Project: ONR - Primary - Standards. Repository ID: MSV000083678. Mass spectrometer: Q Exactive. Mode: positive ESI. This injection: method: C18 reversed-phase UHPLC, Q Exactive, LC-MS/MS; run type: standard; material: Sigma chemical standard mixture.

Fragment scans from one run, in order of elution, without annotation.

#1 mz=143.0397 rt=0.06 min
120.024 (100)
84.960 (51)
97.008 (26)
102.970 (9)
102.013 (8)
78.997 (6)
60.987 (3)
120.981 (3)

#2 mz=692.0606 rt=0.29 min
368.023 (100)
142.948 (42)
256.980 (32)
369.010 (28)
156.014 (9)
124.938 (9)
371.116 (8)
134.032 (7)
629.809 (7)
158.076 (6)
191.115 (6)
292.713 (6)
66.001 (6)
56.914 (5)
55.007 (5)

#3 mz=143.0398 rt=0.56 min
120.024 (100)
84.960 (38)
97.008 (24)
102.013 (8)
78.997 (7)
102.970 (6)
60.987 (3)

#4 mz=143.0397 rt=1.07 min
120.024 (100)
84.960 (43)
97.008 (26)
102.013 (8)
102.970 (8)
78.997 (7)
60.987 (3)
143.040 (3)
120.981 (2)
60.958 (2)

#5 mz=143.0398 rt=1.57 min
120.024 (100)
84.960 (37)
97.008 (26)
102.013 (8)
78.997 (7)
102.970 (5)
60.987 (3)

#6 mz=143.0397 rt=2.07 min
120.024 (100)
97.008 (24)
84.960 (23)
102.013 (8)
78.997 (7)
102.970 (4)
79.018 (3)
60.958 (3)
60.987 (3)
143.040 (2)

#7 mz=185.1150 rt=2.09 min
84.960 (100)
185.115 (32)
102.970 (22)
143.997 (17)
125.986 (10)
162.008 (4)
120.981 (3)
120.965 (2)

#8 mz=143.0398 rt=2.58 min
120.024 (100)
97.008 (24)
84.960 (17)
102.013 (8)
78.997 (6)
79.018 (4)
60.958 (4)
102.970 (3)
60.987 (3)
143.040 (2)

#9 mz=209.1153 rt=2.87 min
84.960 (100)
209.115 (52)
125.987 (19)
102.970 (19)
143.997 (9)
149.060 (8)
134.106 (5)
85.963 (4)
71.875 (4)

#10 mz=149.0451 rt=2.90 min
149.045 (100)
91.057 (46)
107.950 (36)
130.966 (31)
89.940 (16)
121.029 (16)
130.029 (15)
125.962 (13)
93.037 (12)
73.047 (10)
97.008 (9)
78.997 (8)
121.065 (8)
95.943 (7)
64.011 (6)

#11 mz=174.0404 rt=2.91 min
169.035 (100)
150.015 (24)
151.024 (22)
122.019 (20)
168.984 (17)
132.081 (5)
99.003 (4)
150.973 (4)
170.034 (4)
151.938 (4)
110.851 (3)
174.040 (3)
144.859 (3)

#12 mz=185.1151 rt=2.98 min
84.960 (100)
185.115 (44)
102.970 (16)
143.997 (14)
162.008 (9)
125.986 (4)
120.965 (4)
60.958 (3)
120.981 (3)

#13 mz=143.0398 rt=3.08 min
120.024 (100)
97.008 (26)
84.960 (13)
79.018 (8)
102.013 (8)
78.997 (7)
60.958 (5)
88.023 (4)
60.987 (3)
102.970 (3)
70.013 (2)

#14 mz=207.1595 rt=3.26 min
84.960 (100)
143.997 (24)
102.970 (16)
125.986 (15)
120.981 (4)
162.008 (4)
184.969 (2)

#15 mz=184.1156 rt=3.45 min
84.960 (100)
60.958 (51)
95.016 (44)
143.997 (26)
161.099 (26)
81.070 (23)
102.970 (20)
93.037 (19)
101.984 (17)
79.021 (13)
162.007 (8)
125.986 (8)
118.967 (8)
75.026 (7)
61.011 (6)
184.113 (6)
120.965 (6)
119.995 (6)
119.961 (5)
77.006 (5)
62.990 (4)
180.838 (4)
82.073 (4)
69.026 (4)
64.933 (3)

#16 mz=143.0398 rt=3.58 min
120.024 (100)
97.008 (25)
79.018 (18)
84.960 (13)
88.023 (9)
102.013 (8)
60.958 (8)
78.997 (5)
70.013 (4)
60.987 (2)
102.971 (2)

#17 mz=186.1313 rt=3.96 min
163.115 (100)
88.022 (75)
84.960 (66)
79.021 (57)
61.011 (29)
93.037 (27)
145.104 (21)
98.987 (17)
102.970 (14)
75.026 (14)
95.015 (13)
83.086 (12)

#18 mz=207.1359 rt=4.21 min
84.960 (100)
143.997 (28)
102.970 (17)
125.986 (16)
120.981 (4)
207.136 (3)
162.008 (3)

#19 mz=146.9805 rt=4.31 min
123.964 (100)
124.015 (77)
122.020 (20)
64.928 (19)
123.023 (12)
105.954 (10)
130.028 (10)
97.008 (5)
142.025 (4)
64.955 (4)
146.980 (4)
121.966 (3)
78.998 (3)
66.044 (2)

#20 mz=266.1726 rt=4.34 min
266.172 (100)
131.993 (8)
69.091 (7)
221.986 (7)
131.940 (7)
68.934 (7)
74.970 (6)

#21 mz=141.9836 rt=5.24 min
79.018 (100)
120.024 (72)
88.023 (50)
118.968 (40)
70.013 (17)
60.958 (16)
97.008 (15)
56.965 (8)
59.931 (7)
58.961 (7)
75.100 (6)
72.938 (6)
102.013 (5)
60.045 (5)
78.997 (4)
113.964 (4)

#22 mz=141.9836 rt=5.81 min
79.018 (100)
88.023 (40)
118.968 (37)
120.024 (35)
70.013 (23)
60.958 (14)
56.965 (10)
59.931 (8)
97.008 (7)
75.100 (4)
72.938 (4)
60.045 (4)
78.997 (2)
58.961 (2)

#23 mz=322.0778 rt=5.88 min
299.062 (100)
300.062 (13)
283.031 (12)
281.051 (11)
266.999 (3)

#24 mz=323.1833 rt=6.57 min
323.183 (100)
211.058 (28)
178.124 (7)
165.851 (6)
91.870 (6)
63.965 (5)

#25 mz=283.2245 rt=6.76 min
283.225 (100)
237.184 (7)
89.060 (7)
176.968 (5)
79.868 (5)
77.077 (5)

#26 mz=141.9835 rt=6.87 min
79.018 (100)
118.968 (45)
88.023 (43)
70.013 (16)
120.024 (12)
60.958 (12)
56.965 (11)
59.931 (9)
75.100 (3)
72.938 (3)
113.963 (2)
58.961 (2)
119.968 (2)

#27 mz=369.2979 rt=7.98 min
369.299 (100)
324.326 (8)
230.283 (6)
110.890 (5)
59.025 (5)

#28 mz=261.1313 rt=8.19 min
261.132 (100)
194.985 (7)
235.806 (7)
125.933 (6)

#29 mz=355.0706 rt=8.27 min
91.057 (100)
285.010 (52)
73.047 (46)
355.071 (40)
95.016 (28)
93.037 (18)
131.089 (14)
117.073 (14)
79.021 (14)
77.006 (11)
268.978 (9)
75.026 (9)
331.303 (8)
286.009 (7)
61.011 (7)
313.292 (7)
303.019 (6)
314.293 (3)
332.307 (3)
71.086 (3)
62.990 (3)
308.897 (2)
107.052 (2)
147.083 (2)
258.861 (2)
121.081 (2)

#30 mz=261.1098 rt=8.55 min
261.108 (100)
91.104 (17)
58.066 (16)
98.872 (13)
54.920 (12)

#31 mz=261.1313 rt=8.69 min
261.132 (100)
58.066 (5)
218.207 (4)
123.044 (3)
51.079 (3)

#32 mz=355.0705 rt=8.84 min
91.057 (100)
285.010 (55)
355.070 (51)
73.047 (42)
95.016 (17)
93.037 (14)
268.979 (10)
79.021 (9)
131.089 (9)
117.073 (9)
61.011 (9)
75.026 (7)
303.020 (4)
218.870 (3)
71.086 (3)
331.303 (3)
286.009 (2)
313.291 (2)
107.052 (2)

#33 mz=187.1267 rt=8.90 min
88.022 (100)
187.124 (51)
122.965 (49)
123.965 (29)
83.086 (14)
179.034 (7)
68.910 (6)
140.153 (6)
51.942 (5)

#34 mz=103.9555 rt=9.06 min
62.930 (100)
58.066 (22)
61.040 (14)
86.896 (3)

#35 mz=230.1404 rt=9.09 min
230.142 (100)
58.066 (15)
148.086 (14)

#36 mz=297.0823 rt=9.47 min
283.030 (100)
233.901 (38)
281.050 (25)
256.264 (21)
147.991 (20)

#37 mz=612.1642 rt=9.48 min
299.061 (100)
225.043 (40)
355.071 (38)
223.064 (36)
91.057 (16)
285.010 (15)
297.083 (14)
281.052 (12)
300.061 (11)
283.030 (8)
73.047 (7)
227.021 (4)
356.072 (3)
371.100 (3)
490.971 (3)
373.084 (3)
